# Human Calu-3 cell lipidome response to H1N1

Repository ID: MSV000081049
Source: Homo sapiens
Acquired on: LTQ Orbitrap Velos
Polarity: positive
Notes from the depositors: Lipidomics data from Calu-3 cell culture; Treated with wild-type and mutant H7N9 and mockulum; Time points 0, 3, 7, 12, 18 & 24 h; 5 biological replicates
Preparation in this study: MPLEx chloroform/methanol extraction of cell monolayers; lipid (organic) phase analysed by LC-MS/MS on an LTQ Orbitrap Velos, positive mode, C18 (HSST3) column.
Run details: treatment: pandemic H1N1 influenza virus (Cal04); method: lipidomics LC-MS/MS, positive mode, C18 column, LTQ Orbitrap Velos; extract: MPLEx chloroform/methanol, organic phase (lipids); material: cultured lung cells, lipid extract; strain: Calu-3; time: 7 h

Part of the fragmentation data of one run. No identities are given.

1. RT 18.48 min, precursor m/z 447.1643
{"MZ": [221.0485,309.1290,335.0919,391.0841,429.2815],
 "intensity": [8,13,8,100,4]}

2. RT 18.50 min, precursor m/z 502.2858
{"MZ": [361.2190,484.2818,485.3279],
 "intensity": [42,100,22]}

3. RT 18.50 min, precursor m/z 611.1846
{"MZ": [117.0085,147.0188,149.0351,159.0778,161.0339,165.0287,179.0442,181.0232,215.1398,221.0810,223.0482,259.0096,271.2020,279.1107,285.0055,286.0064,311.0402,321.0244,341.0502,353.1831,355.0657,356.0656,375.0117,377.0864,405.0213,433.1487,447.1630,611.1869],
 "intensity": [100,11,13,8,42,16,44,10,15,10,16,70,17,31,11,7,12,8,7,8,25,33,11,18,19,10,64,10]}

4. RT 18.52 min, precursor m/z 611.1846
{"MZ": [160.9270,258.9637,341.1107,353.2046,355.0127,356.0427,374.9054,405.0137,433.1461,447.1888,523.1225,533.3445,551.3237,553.3438,555.1617,578.4075,579.1549,581.2372,593.3295,594.2159],
 "intensity": [5,76,6,8,27,46,12,100,9,64,36,8,4,4,17,6,24,8,5,6]}

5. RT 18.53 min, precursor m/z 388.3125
{"MZ": [133.0840,159.0790,208.1807,223.0479,233.7858,241.0592,269.2435,279.1100,297.1200,328.9534,329.9563,333.0603],
 "intensity": [19,7,5,47,4,5,100,13,8,12,9,13]}

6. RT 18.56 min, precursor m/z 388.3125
{"MZ": [195.0183,269.2720,302.9079,307.1245,328.2050,329.0238,333.2285,343.2406,346.2112,352.2683,353.2392,370.2802,371.2259,371.8486],
 "intensity": [4,56,5,5,6,7,11,5,8,9,6,35,100,9]}

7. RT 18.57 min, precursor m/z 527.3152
{"MZ": [191.0681,342.3389,398.1213,454.2336,484.3470,509.4343,510.3528,518.6209],
 "intensity": [40,7,48,33,5,24,100,5]}

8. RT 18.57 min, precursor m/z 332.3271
{"MZ": [91.0531,119.0840,212.2342,240.2651,290.2438,332.3267],
 "intensity": [2,54,13,3,4,100]}

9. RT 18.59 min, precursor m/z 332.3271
{"MZ": [119.0163,212.1443,214.2415,222.9729,240.2002,255.2172,272.1546,287.1169,290.1286,300.1673,314.2140,315.1912,323.7618],
 "intensity": [62,100,30,6,13,10,7,7,49,6,25,33,8]}

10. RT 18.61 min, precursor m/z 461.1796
{"MZ": [271.1396,335.1398,405.1565,433.1286],
 "intensity": [4,10,13,100]}

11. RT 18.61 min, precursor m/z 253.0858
{"MZ": [95.0843,107.0842,108.9250,109.0998,113.0936,116.9664,121.0998,123.0784,123.1150,126.9355,132.9613,137.1312,150.9538,151.1104,151.1452,165.1254,168.9815,179.1394,192.9995,195.0331,196.1667,207.2074,211.0307,217.1921,229.9204,235.1641,235.2016,239.9151],
 "intensity": [27,9,79,36,7,59,8,7,18,12,22,12,20,7,6,6,100,7,16,26,10,22,6,7,76,9,23,19]}

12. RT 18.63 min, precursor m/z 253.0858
{"MZ": [95.0752,137.1511,151.1597,169.1567,177.0403,179.0706,193.0498,195.1292,196.2274,197.2083,207.2579,210.9951,217.1523,235.1477,236.2082],
 "intensity": [4,5,6,7,8,5,28,61,4,6,12,52,18,100,5]}

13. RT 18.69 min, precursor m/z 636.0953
{"MZ": [99.0428,99.0792,109.0632,127.0736,155.0677,173.0778,184.0704,517.0412,573.0630],
 "intensity": [16,10,25,87,21,10,14,5,100]}

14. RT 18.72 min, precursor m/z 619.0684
{"MZ": [99.0428,99.0792,109.0634,127.0736,155.0677,173.0784,305.9759,306.9779,517.0377,573.0632],
 "intensity": [21,15,51,100,10,5,7,5,19,68]}

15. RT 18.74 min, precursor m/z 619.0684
{"MZ": [155.0549,573.0638,601.0654],
 "intensity": [7,57,100]}

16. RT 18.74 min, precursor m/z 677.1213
{"MZ": [184.0704,515.3109],
 "intensity": [35,100]}

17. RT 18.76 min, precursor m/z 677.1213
{"MZ": [359.3329,427.1402,457.1653,459.3560,491.2511,493.4058,515.3190,518.3342,560.9704,570.5635,574.2496,579.6053,588.7048,592.3272,600.9600,605.7429,614.5266,616.4374,617.3381,619.2378,620.4161,621.3469,632.4469,645.9939,658.7610,659.4861,660.1389,668.0330],
 "intensity": [20,12,11,11,15,11,48,16,23,17,26,21,12,46,14,13,32,30,35,36,64,26,12,21,57,100,13,14]}

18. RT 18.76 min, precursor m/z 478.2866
{"MZ": [104.1054,124.9980,155.0082,163.0131,181.0229,184.0698,306.2747,337.2689,419.2496],
 "intensity": [5,6,8,10,5,4,8,100,38]}

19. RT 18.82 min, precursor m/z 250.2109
{"MZ": [164.9174,204.1340,223.9735,232.0740,232.1301,241.9838,250.2104],
 "intensity": [3,3,7,3,3,32,100]}

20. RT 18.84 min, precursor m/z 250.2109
{"MZ": [126.1429,136.0020,149.9826,166.1596,175.1836,178.0259,190.0524,194.0663,204.1123,204.8788,222.2271,232.1443,233.0836,241.0730],
 "intensity": [13,7,16,11,13,13,24,24,38,6,18,100,21,4]}

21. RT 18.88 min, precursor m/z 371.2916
{"MZ": [128.9457,135.1439,146.9920,161.0608,189.1864,195.1037,203.0922,209.2366,215.1985,229.1642,235.1551,241.0838,243.1820,249.1727,259.1424,261.1862,268.3113,275.2208,289.2792,297.2593,311.1798,315.1105,321.2550,329.0762,339.2548,353.1807,354.2701,355.0550],
 "intensity": [22,8,21,6,10,11,13,7,16,23,40,40,18,12,100,20,6,11,20,10,15,15,21,25,86,32,8,36]}

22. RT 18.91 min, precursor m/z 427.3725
{"MZ": [95.0844,101.0584,109.0998,111.0426,123.1147,129.0529,147.0628,269.2057],
 "intensity": [11,52,9,100,5,58,7,4]}

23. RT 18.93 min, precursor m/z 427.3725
{"MZ": [111.0469,128.9814,269.1310,287.1611,409.2243,418.4939],
 "intensity": [5,16,100,27,7,5]}

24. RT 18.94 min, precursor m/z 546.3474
{"MZ": [104.1057,105.1089,184.0706,185.0742,529.3401],
 "intensity": [43,9,100,20,9]}

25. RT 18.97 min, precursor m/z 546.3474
{"MZ": [184.0160,185.0224,487.2718,528.5396,529.3986,530.4567],
 "intensity": [19,5,5,8,100,14]}

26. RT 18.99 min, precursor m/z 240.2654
{"MZ": [83.0875,105.9470,107.1310,112.0851,125.0913,137.1519,165.8182,179.9413,181.1677,182.1411,194.2178,195.0915,198.0572,199.0027,222.1664,223.2137],
 "intensity": [11,7,6,8,6,9,4,35,24,4,6,10,6,15,100,23]}

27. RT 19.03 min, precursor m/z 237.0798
{"MZ": [116.9665,134.9767,195.0332],
 "intensity": [100,11,83]}

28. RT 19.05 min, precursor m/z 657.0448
{"MZ": [104.1061,133.0858,184.0704,203.0079,228.1585,237.8787,328.8885,334.1965,390.9893,449.1845,538.3848,541.9510,544.1859,587.3876,657.0456],
 "intensity": [7,7,12,8,6,6,7,6,18,6,6,6,16,6,100]}

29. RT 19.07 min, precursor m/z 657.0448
{"MZ": [373.1948,391.1662,463.2128,496.2327,501.1292,508.3724,511.6171,523.2845,525.5703,541.5038,542.5362,553.2276,572.3820,581.2076,594.4479,596.3758,597.2606,598.3741,600.3979,601.2583,613.6648,624.5286,625.2430,630.3216,638.3337,639.4006,640.2354,648.1849],
 "intensity": [10,29,12,8,11,13,9,9,16,14,13,9,31,13,9,19,16,12,74,27,13,9,26,10,53,100,21,19]}

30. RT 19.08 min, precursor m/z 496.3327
{"MZ": [104.1057,184.0706,478.3223,496.3326],
 "intensity": [48,100,9,19]}

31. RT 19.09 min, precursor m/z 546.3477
{"MZ": [104.1057,184.0706,528.3364,546.3467],
 "intensity": [49,100,8,15]}

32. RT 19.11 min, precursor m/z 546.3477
{"MZ": [184.0339,528.4077,529.3899],
 "intensity": [26,100,17]}

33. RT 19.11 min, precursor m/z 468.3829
{"MZ": [104.1057,133.0841,177.1095,184.0705,283.1710,451.3571],
 "intensity": [100,65,17,21,13,4]}

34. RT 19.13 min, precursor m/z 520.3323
{"MZ": [104.1057,184.0706,461.2473,502.3216,520.3309],
 "intensity": [54,100,18,10,33]}

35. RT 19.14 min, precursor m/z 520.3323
{"MZ": [184.0397,461.2828,502.3345,503.2926],
 "intensity": [29,21,100,22]}

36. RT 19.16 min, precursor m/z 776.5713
{"MZ": [426.3975,464.1888,587.1951,591.5942,655.6140,673.5189,675.4858,678.6616,689.4636,695.4656,700.5989,740.4323,747.3779,753.1478,758.5850,759.6812,776.5767],
 "intensity": [4,6,8,100,4,16,4,10,5,5,5,10,5,11,41,58,17]}

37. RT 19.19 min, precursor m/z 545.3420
{"MZ": [485.2503,486.2890,487.2707,527.3869,528.4176],
 "intensity": [19,100,4,10,11]}

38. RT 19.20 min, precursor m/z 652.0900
{"MZ": [115.0738,125.0581,143.0682,171.0626,547.0444],
 "intensity": [46,5,100,21,8]}

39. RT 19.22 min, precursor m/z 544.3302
{"MZ": [104.1057,146.9797,184.0706,339.2847,361.2662,485.2571,544.3290],
 "intensity": [5,70,4,33,5,100,32]}

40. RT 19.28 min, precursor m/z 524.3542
{"MZ": [183.9922,184.9658,185.9710,339.2577,506.3239],
 "intensity": [56,21,18,5,100]}

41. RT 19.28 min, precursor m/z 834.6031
{"MZ": [117.0895,131.0688,133.0840,177.1095,184.0706,207.9948,463.2133,747.4794],
 "intensity": [13,7,80,20,8,14,9,100]}

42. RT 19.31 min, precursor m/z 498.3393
{"MZ": [104.1057,105.1089,184.0705,185.0741,186.0748,480.3276,498.3381],
 "intensity": [54,17,100,43,34,10,26]}

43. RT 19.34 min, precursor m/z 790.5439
{"MZ": [97.0997,104.1058,117.0893,131.0683,133.0841,177.1098,184.0705,605.5313],
 "intensity": [6,13,15,4,100,26,17,6]}

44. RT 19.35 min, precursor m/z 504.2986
{"MZ": [95.0844,109.0998,121.0997,124.9983,135.1152,163.0133,181.0235,184.0708,289.2488,332.2903,363.2845,375.1667,445.2653],
 "intensity": [9,5,5,15,4,25,11,8,5,12,100,4,68]}

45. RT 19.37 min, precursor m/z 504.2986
{"MZ": [309.3392,363.2881,443.4644,445.2471,446.1680,486.3447],
 "intensity": [6,18,5,100,5,52]}

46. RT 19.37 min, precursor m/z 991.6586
{"MZ": [104.1058,184.0708,478.3227,496.3328],
 "intensity": [53,100,10,22]}

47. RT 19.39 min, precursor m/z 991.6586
{"MZ": [478.3072,496.3357,510.4085,599.4409],
 "intensity": [13,100,7,34]}

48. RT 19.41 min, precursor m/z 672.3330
{"MZ": [184.0435,496.2398,498.3941,518.6331,531.7789,540.3525,542.7216,552.2281,561.1454,598.5046,604.9404,606.6131,612.2437,613.4349,614.5631,617.3201,620.3922,636.6407,640.5516,654.5363,655.3970,662.8805],
 "intensity": [9,5,5,5,4,5,5,6,7,9,5,5,5,18,5,23,5,6,4,27,100,6]}

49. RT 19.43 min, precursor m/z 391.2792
{"MZ": [149.0212,161.0339,167.0315,179.0437,335.0384],
 "intensity": [100,18,7,5,7]}

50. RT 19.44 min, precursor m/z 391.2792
{"MZ": [89.1033,195.2358,233.0887,241.0389,251.0555,291.2673,297.1625,305.1568,317.1040,334.9916,336.2612,373.2084],
 "intensity": [5,4,5,6,4,6,5,4,4,100,5,19]}

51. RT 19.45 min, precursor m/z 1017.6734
{"MZ": [104.1058,184.0708,478.3226,496.3330,522.3480],
 "intensity": [21,100,5,23,5]}
